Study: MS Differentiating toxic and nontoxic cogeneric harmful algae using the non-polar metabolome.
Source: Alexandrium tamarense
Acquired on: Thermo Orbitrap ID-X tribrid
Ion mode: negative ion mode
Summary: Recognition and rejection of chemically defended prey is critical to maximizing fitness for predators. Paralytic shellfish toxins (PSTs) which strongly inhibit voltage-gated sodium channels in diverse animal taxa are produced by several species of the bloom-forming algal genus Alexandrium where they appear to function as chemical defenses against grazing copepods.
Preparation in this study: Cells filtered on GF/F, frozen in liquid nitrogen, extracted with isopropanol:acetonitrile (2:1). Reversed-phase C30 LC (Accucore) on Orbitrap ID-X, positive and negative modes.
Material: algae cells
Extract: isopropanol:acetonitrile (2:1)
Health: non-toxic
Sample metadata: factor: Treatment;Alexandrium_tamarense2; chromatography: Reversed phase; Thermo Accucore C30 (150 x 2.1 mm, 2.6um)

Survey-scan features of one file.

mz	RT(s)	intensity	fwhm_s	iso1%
686.321	60	7.2e6	7	35
729.435	60	2.3e6	10	40
641.334	60	1.0e6	10	-
158.975	63	1.8e6	35	-
283.192	65	1.3e6	11	-
341.233	69	1.6e6	12	22
431.184	71	1.3e6	9	20
717.334	74	4.7e6	9	37
1155.622	78	1.6e6	7	61
313.239	79	2.0e6	12	-
265.148	79	1.8e6	10	16
719.349	79	2.4e7	9	38
293.140	80	1.0e6	9	-
297.153	80	2.0e6	10	17
985.517	81	2.9e6	7	62
311.223	81	1.1e6	16	23
327.254	82	1.4e6	10	20
527.254	84	1.1e6	9	26
555.280	86	2.1e7	8	32
545.254	86	9.8e5	8	29
325.238	86	1.7e6	12	20
479.266	87	1.3e6	13	28
745.365	90	4.4e6	8	38
580.349	91	1.3e6	9	35
311.169	92	6.1e6	9	20
557.296	92	2.1e7	8	32
625.284	93	9.9e5	7	31
506.334	95	1.6e7	7	29
383.280	95	2.5e6	10	-
627.284	95	1.4e6	9	32
421.227	100	1.4e6	9	20
297.244	100	1.1e6	8	24
662.950	101	1.3e6	6	12
397.296	102	1.6e6	8	23
293.180	102	9.8e5	4	-
606.364	103	5.5e7	7	37
1167.732	103	1.7e6	5	76
583.312	104	6.4e6	7	34
448.261	104	2.4e6	6	27
355.285	104	5.1e6	6	22
441.323	104	1.1e6	16	26
293.180	104	1.1e6	3	17
339.254	105	1.0e6	11	22
325.184	106	9.7e6	8	18
559.312	106	1.0e6	6	30
392.248	107	1.2e6	7	23
369.301	107	2.2e6	7	27
509.298	108	2.7e6	6	24
411.312	110	1.3e6	22	27
158.975	111	3.6e6	8	3
367.285	111	3.2e6	6	21
564.375	111	3.0e6	5	26
707.470	111	2.1e6	4	49
555.284	111	6.1e6	6	27
685.179	112	2.1e6	6	47
340.203	112	1.0e6	4	9
377.200	114	2.8e6	6	19
295.228	114	1.4e6	5	22
353.269	114	1.3e6	10	22
609.328	114	1.1e6	6	40
339.199	116	9.0e6	6	19
821.436	116	1.5e6	7	47
711.399	116	1.3e6	6	47
669.184	117	7.2e6	6	44
158.975	117	2.3e6	3	-
367.228	118	5.4e6	3	25
381.243	118	2.2e6	3	29
273.187	118	1.3e6	5	22
425.327	119	5.4e6	7	27
476.302	120	1.1e6	4	27
509.290	120	1.0e6	6	27
534.366	121	1.3e8	5	31
1023.732	121	1.0e7	4	55
474.344	121	3.2e6	6	25
1164.721	121	1.8e6	5	73
1513.099	121	1.0e6	4	77
524.337	121	1.0e6	6	-
483.370	123	2.0e6	13	-
594.385	123	1.7e6	4	31
497.386	123	1.3e6	12	-
481.354	123	1.1e6	15	30
439.343	123	2.2e6	12	-
505.303	123	1.3e6	4	26
413.327	124	1.1e6	10	30
339.290	125	2.1e6	5	28
675.354	125	1.2e7	5	46
683.199	125	6.6e6	4	46
473.283	125	4.3e6	5	31
685.179	126	2.1e6	4	50
655.205	126	1.9e6	4	37
375.127	126	1.0e6	3	22
538.316	126	1.0e6	5	30
639.173	126	5.1e6	3	41
401.164	126	1.8e6	3	-
611.470	126	1.3e6	3	37
397.332	127	7.5e6	6	29
158.975	127	6.0e6	6	4
321.210	127	4.5e6	3	18
369.301	127	3.5e6	5	25
351.221	127	2.8e6	3	15
